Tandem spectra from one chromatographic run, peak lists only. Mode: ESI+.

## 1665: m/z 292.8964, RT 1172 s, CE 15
[128.8719,394]
[161.9192,439]
[196.1113,590]
[200.8302,515]
[216.8262,439]
[216.8348,681]
[253.9327,424]
[273.8511,560]
[273.8626,424]
[276.8977,999]

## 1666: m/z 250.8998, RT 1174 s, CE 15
[116.1038,644]
[132.9042,999]
[161.1307,444]
[166.9289,422]
[173.0788,843]
[184.9369,311]
[191.0075,511]
[194.9128,999]
[194.9790,621]
[213.0913,688]

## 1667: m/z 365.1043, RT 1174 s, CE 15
[166.9176,856]
[188.8640,999]
[214.8775,685]
[252.8403,933]
[252.9169,731]
[257.8598,856]
[262.8586,731]
[265.8452,839]
[338.8658,785]
[365.1073,696]

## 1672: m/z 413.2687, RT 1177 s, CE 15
[204.8355,706]
[212.8552,588]
[249.8074,676]
[265.8032,905]
[265.8088,720]
[267.8454,720]
[296.8394,823]
[330.8100,764]
[336.7978,999]
[390.8178,720]

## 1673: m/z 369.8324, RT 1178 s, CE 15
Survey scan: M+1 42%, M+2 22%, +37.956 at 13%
[140.8709,999]
[235.8328,421]
[239.8651,614]
[248.8243,493]
[249.8342,819]
[259.7988,361]
[260.8633,409]
[266.8729,590]
[284.1544,782]
[353.7853,361]

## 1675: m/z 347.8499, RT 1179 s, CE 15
[136.0591,252]
[171.8580,188]
[185.8427,176]
[204.8332,999]
[225.8355,226]
[249.8366,245]
[264.8410,191]
[301.8293,180]
[305.8546,184]
[311.8356,272]

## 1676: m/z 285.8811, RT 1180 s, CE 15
[172.8625,193]
[177.8941,128]
[192.8688,145]
[196.8863,181]
[209.8724,999]
[229.8708,142]
[229.8791,127]
[241.8815,128]
[245.8963,145]
[248.8743,145]

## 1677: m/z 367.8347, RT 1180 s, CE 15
[177.8649,666]
[204.8350,860]
[206.8581,823]
[214.8831,999]
[216.2724,685]
[255.1545,803]
[267.8186,685]
[278.8339,744]
[283.8177,862]
[302.8861,823]

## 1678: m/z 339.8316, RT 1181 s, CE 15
[142.0463,500]
[147.0819,549]
[189.8704,824]
[191.8269,762]
[204.8314,824]
[216.8629,549]
[276.8262,999]
[280.8137,712]
[302.8218,500]
[309.8961,512]

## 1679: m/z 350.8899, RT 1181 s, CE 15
[139.8623,500]
[146.9371,535]
[202.9320,999]
[203.8979,624]
[204.8263,464]
[231.8402,678]
[291.8149,820]
[303.8883,535]
[308.8633,535]
[313.2157,571]

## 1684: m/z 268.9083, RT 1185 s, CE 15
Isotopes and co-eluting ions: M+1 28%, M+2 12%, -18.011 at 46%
[171.8565,913]
[171.8604,887]
[182.9361,596]
[187.8516,999]
[192.8710,644]
[206.8989,838]
[209.1220,548]
[210.8790,596]
[228.8812,677]
[249.8274,628]

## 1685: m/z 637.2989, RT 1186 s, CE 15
[230.9059,647]
[309.0804,999]
[374.6548,851]
[395.2268,740]
[421.7766,740]
[438.7620,611]
[482.7420,870]
[525.1713,925]
[618.5939,796]
[623.5405,666]

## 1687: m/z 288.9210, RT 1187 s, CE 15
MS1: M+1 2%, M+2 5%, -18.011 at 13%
[118.9384,374]
[128.8722,476]
[136.9081,465]
[149.9074,364]
[179.0694,376]
[193.8717,586]
[211.8644,333]
[211.8711,728]
[229.8722,999]
[270.9403,807]

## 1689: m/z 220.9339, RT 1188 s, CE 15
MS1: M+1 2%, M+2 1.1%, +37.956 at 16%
[130.9097,999]
[132.9027,239]
[152.0644,208]
[153.9124,156]
[167.8762,333]
[174.9375,239]
[182.0091,270]
[182.0986,468]
[195.1161,229]
[209.0143,198]

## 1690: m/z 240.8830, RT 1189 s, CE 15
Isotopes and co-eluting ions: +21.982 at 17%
[126.8759,428]
[132.9048,457]
[140.8727,628]
[144.9156,485]
[150.9179,472]
[165.9111,514]
[199.1298,571]
[208.9253,999]
[218.9721,770]
[231.8256,885]

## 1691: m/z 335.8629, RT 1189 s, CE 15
[148.9082,495]
[189.8452,445]
[191.8693,294]
[204.8339,999]
[205.8383,424]
[206.9011,617]
[234.8417,411]
[249.8280,479]
[276.7893,327]
[299.8388,336]

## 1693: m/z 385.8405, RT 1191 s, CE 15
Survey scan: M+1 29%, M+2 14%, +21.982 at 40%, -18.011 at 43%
[118.9397,347]
[176.1133,231]
[218.9827,260]
[233.8344,226]
[256.8483,999]
[257.8585,272]
[317.8556,266]
[321.8313,266]
[323.2212,295]
[323.8325,339]

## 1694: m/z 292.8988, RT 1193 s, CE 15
[133.0289,500]
[147.0418,759]
[152.9059,731]
[192.8739,962]
[198.0579,925]
[221.1119,703]
[228.8451,666]
[233.1491,592]
[250.0477,999]
[258.8876,537]

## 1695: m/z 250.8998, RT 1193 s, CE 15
[117.8738,586]
[151.9220,517]
[160.9097,861]
[164.0033,517]
[167.9382,999]
[184.8904,517]
[193.8862,482]
[194.7976,517]
[233.0837,551]

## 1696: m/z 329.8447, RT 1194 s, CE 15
[121.0932,495]
[158.9285,390]
[191.8438,471]
[195.8879,463]
[209.8391,439]
[240.8742,999]
[245.8999,382]
[249.8284,869]
[267.8376,593]
[268.2857,341]

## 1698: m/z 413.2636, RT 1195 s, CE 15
[178.9086,660]
[187.8894,758]
[204.8271,955]
[204.9188,688]
[260.7705,660]
[268.8400,814]
[282.8074,758]
[311.8083,779]
[355.7979,999]
[355.8078,962]

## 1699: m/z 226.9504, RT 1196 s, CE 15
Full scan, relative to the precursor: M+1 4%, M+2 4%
[107.8746,729]
[112.8996,365]
[132.0485,951]
[149.9100,476]
[150.9162,238]
[156.8891,270]
[165.0508,412]
[185.0927,999]

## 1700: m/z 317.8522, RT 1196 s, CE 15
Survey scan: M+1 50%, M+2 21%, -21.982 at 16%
[100.0768,999]
[110.9769,435]
[140.9109,937]
[166.0813,578]
[192.8666,500]
[196.8692,734]
[198.8347,437]
[232.8294,546]
[232.8761,453]
[254.8467,562]

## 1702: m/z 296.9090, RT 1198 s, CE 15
[171.8573,999]
[172.8625,359]
[184.8589,196]
[188.9060,156]
[189.8676,159]
[189.8740,211]
[190.8349,187]
[192.8696,259]
[198.1317,174]
[227.8801,183]

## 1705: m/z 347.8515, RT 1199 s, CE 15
[102.9228,433]
[136.0607,750]
[190.8467,423]
[199.8243,413]
[204.8302,546]
[204.8396,999]
[221.8465,471]
[249.8338,587]
[267.3018,587]
[287.8443,413]

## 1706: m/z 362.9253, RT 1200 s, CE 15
[132.8974,999]
[152.0260,941]
[202.1064,980]
[254.8504,634]
[264.2936,730]
[268.8484,864]
[273.7937,653]
[277.7983,960]
[285.8638,826]
[317.8015,730]

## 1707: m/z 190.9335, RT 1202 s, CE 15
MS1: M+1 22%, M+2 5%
[107.0501,999]
[135.0442,238]
[151.0087,238]

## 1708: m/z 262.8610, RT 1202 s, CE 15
[100.9546,922]
[148.0752,743]
[168.8716,615]
[172.8888,692]
[188.9079,717]
[201.1466,897]
[203.8233,999]
[209.8656,589]
[217.8268,589]
[224.9502,640]

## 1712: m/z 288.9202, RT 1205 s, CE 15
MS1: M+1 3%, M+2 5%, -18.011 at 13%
[134.9207,333]
[158.8685,276]
[172.8641,460]
[180.9209,298]
[183.0337,276]
[204.8606,276]
[210.8750,369]
[212.8667,999]
[233.9012,276]
[249.0283,553]

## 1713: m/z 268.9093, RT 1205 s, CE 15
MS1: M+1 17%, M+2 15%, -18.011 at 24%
[112.9003,999]
[133.9792,475]
[140.9576,603]
[149.1350,852]
[171.8631,491]
[192.8647,555]
[201.9461,557]
[209.8770,508]
[223.8782,884]
[228.8899,590]

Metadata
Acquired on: Waters SYNAPT G2-S
